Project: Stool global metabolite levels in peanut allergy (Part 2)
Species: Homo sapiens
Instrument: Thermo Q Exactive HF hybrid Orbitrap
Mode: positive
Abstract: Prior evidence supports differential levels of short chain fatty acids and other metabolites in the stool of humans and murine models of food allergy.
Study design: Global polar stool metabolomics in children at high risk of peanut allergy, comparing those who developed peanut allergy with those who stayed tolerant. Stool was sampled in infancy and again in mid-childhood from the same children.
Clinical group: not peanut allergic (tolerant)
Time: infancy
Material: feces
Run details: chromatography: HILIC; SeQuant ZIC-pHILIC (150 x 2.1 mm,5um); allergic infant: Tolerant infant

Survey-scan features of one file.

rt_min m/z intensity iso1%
3.76 287.203 2.7e5 -
3.76 285.133 2.6e5 -
3.76 302.160 2.0e5 -
3.76 328.210 2.0e5 -
3.76 236.184 1.8e5 -
3.76 314.179 1.5e5 -
3.76 247.166 1.5e5 -
3.76 126.092 1.5e5 -
3.76 144.102 1.2e5 -
3.76 244.097 1.1e5 -
3.76 269.151 1.1e5 -
3.76 202.228 1.0e5 -
3.76 209.129 9.1e4 -
3.76 195.077 8.8e4 -
3.79 132.102 4.5e5 -
3.79 139.087 4.2e5 -
3.79 246.095 2.2e5 -
3.79 207.123 1.9e5 -
3.79 202.090 1.8e5 -
3.79 165.055 1.7e5 -
3.79 354.283 1.7e5 -
3.79 231.134 1.5e5 -
3.79 228.131 1.5e5 -
3.79 315.133 1.5e5 -
3.79 155.118 1.5e5 -
3.79 271.059 1.3e5 -
3.79 252.144 1.0e5 -
3.79 259.154 9.7e4 -
3.79 107.875 9.5e4 -
3.79 223.108 9.1e4 -
3.81 103.087 7.1e5 -
3.81 330.228 5.9e5 21
3.81 189.114 4.9e5 -
3.81 152.017 4.3e5 -
3.81 236.091 2.1e5 -
3.81 195.059 1.9e5 -
3.81 139.018 1.6e5 -
3.81 70.066 1.4e5 -
3.81 171.077 1.4e5 -
3.81 293.095 1.3e5 -
3.81 214.091 1.2e5 -
3.81 178.123 9.9e4 -
3.81 146.064 9.3e4 -
3.83 242.084 3.5e5 -
3.83 328.213 2.1e5 -
3.83 86.097 1.9e5 -
3.83 218.158 1.7e5 -
3.83 374.252 1.6e5 -
3.83 244.098 1.6e5 -
3.83 284.062 1.3e5 -
3.83 307.115 1.3e5 -
3.83 136.076 1.1e5 -
3.83 256.068 1.0e5 -
3.83 135.092 9.8e4 -
3.83 91.055 9.6e4 -
3.83 329.005 9.3e4 -
3.86 255.066 2.9e5 -
3.86 280.173 2.8e5 -
3.86 146.981 2.0e5 -
3.86 374.255 1.6e5 -
3.88 176.033 4.8e5 -
3.88 327.136 4.7e5 -
3.88 224.150 3.2e5 -
3.88 89.108 2.3e5 -
3.88 160.097 1.9e5 -
3.88 506.275 1.6e5 -
3.88 204.069 1.4e5 -
3.88 221.075 1.3e5 -
3.88 231.135 1.3e5 -
3.88 302.161 1.2e5 -
3.90 327.138 6.4e5 -
3.90 177.074 6.3e5 -
3.90 130.050 4.0e5 -
3.90 213.098 3.3e5 -
3.90 215.081 3.0e5 -
3.90 255.064 3.0e5 -
3.90 300.218 3.0e5 -
3.90 181.026 2.4e5 -
3.90 301.167 2.1e5 -
3.90 314.182 1.8e5 -
3.90 146.101 1.4e5 -
3.90 175.116 1.4e5 -
3.90 218.158 1.3e5 -
3.90 234.076 1.3e5 -
3.90 107.878 1.1e5 -
3.90 272.185 1.0e5 -
3.90 300.088 9.4e4 -
3.90 132.048 9.0e4 -
3.90 163.097 8.8e4 -
3.90 337.100 8.7e4 -
3.92 198.053 2.8e5 -
3.92 144.066 2.0e5 -
3.92 285.075 1.1e5 -
3.92 250.111 1.1e5 -
3.92 546.291 1.0e5 -
3.92 303.135 9.8e4 -
3.95 153.068 2.7e5 -
3.95 204.124 2.0e5 -
3.95 303.132 1.3e5 -
3.95 105.043 1.1e5 -
3.95 152.052 1.1e5 -
3.95 440.183 1.1e5 -
3.95 152.138 9.8e4 -
3.95 124.076 9.6e4 -
3.97 103.087 3.6e5 -
3.97 193.097 2.9e5 -
3.97 234.078 1.6e5 -
3.97 129.066 1.4e5 -
3.97 139.018 1.3e5 -
3.97 440.188 1.0e5 -
3.97 238.120 8.9e4 -
3.99 152.038 5.9e5 8
3.99 152.105 5.5e5 12
3.99 176.117 5.3e5 -
3.99 89.108 3.1e5 -
3.99 193.098 2.7e5 -
3.99 228.069 2.5e5 -
3.99 174.059 1.8e5 -
3.99 138.092 1.4e5 -
3.99 170.093 1.3e5 -
3.99 151.626 1.3e5 -
3.99 152.517 1.1e5 -
3.99 208.118 1.1e5 -
3.99 301.167 1.0e5 -
3.99 146.081 9.9e4 -
3.99 260.185 9.9e4 -
4.01 227.128 4.6e5 -
4.01 154.077 2.7e5 -
4.01 72.082 2.4e5 -
4.01 222.080 2.1e5 -
4.01 228.070 2.1e5 -
4.01 248.167 1.2e5 -
4.01 236.093 1.1e5 -
4.01 112.087 8.8e4 -
4.04 210.134 2.2e5 -
4.04 160.097 2.1e5 -
4.04 188.092 2.0e5 -
4.04 271.041 1.7e5 -
4.04 193.072 1.4e5 -
4.04 260.187 1.3e5 -
4.04 203.139 1.0e5 -
4.04 238.118 1.0e5 -
4.04 340.128 9.7e4 -
4.04 285.146 9.4e4 -
4.07 128.954 9.4e4 -
4.07 117.103 9.4e4 -
4.07 131.118 9.3e4 -
4.09 281.100 1.4e5 -
4.09 86.097 1.3e5 -
4.09 196.097 1.0e5 -
4.14 231.171 2.2e5 -
4.14 249.122 2.1e5 21
4.14 188.092 1.7e5 -
4.14 195.113 1.5e5 -
4.14 318.131 9.9e4 -
4.16 323.084 5.8e5 15
4.16 210.134 2.8e5 -
4.16 227.139 2.3e5 -
4.16 193.107 2.2e5 -
4.16 184.117 1.4e5 -
4.16 167.107 1.3e5 -
4.16 150.059 1.2e5 -
4.16 127.087 9.7e4 -
4.16 270.046 9.2e4 -
4.16 295.167 9.1e4 -
4.16 156.103 8.9e4 -
4.19 287.099 4.9e5 -
4.19 249.125 2.6e5 17
4.19 133.098 1.9e5 -
4.19 163.087 1.3e5 -
4.19 91.055 1.0e5 -
4.19 318.128 8.7e4 -
4.21 210.113 1.4e5 -
4.21 139.018 9.6e4 -
4.23 169.098 5.9e5 9
4.23 213.099 4.4e5 -
4.23 168.114 4.1e5 10
4.23 181.072 2.8e5 -
4.23 163.133 2.7e5 -
4.23 194.081 2.1e5 -
4.23 302.105 2.0e5 -
4.23 209.118 1.9e5 -
4.23 146.981 1.9e5 -
4.23 203.128 1.9e5 -
4.23 237.122 1.8e5 22
4.23 127.087 1.3e5 -
4.23 170.082 1.1e5 -
4.23 129.066 1.1e5 -
4.25 125.071 5.3e5 -
4.25 323.086 4.9e5 13
4.25 283.093 3.5e5 -
4.25 227.128 3.3e5 -
4.25 130.087 3.2e5 -
4.25 302.108 2.0e5 -
4.25 193.107 1.8e5 -
4.25 175.108 1.4e5 -
4.25 202.054 1.3e5 -
4.25 172.007 1.3e5 -
4.25 161.071 1.2e5 -
4.25 231.135 9.3e4 -
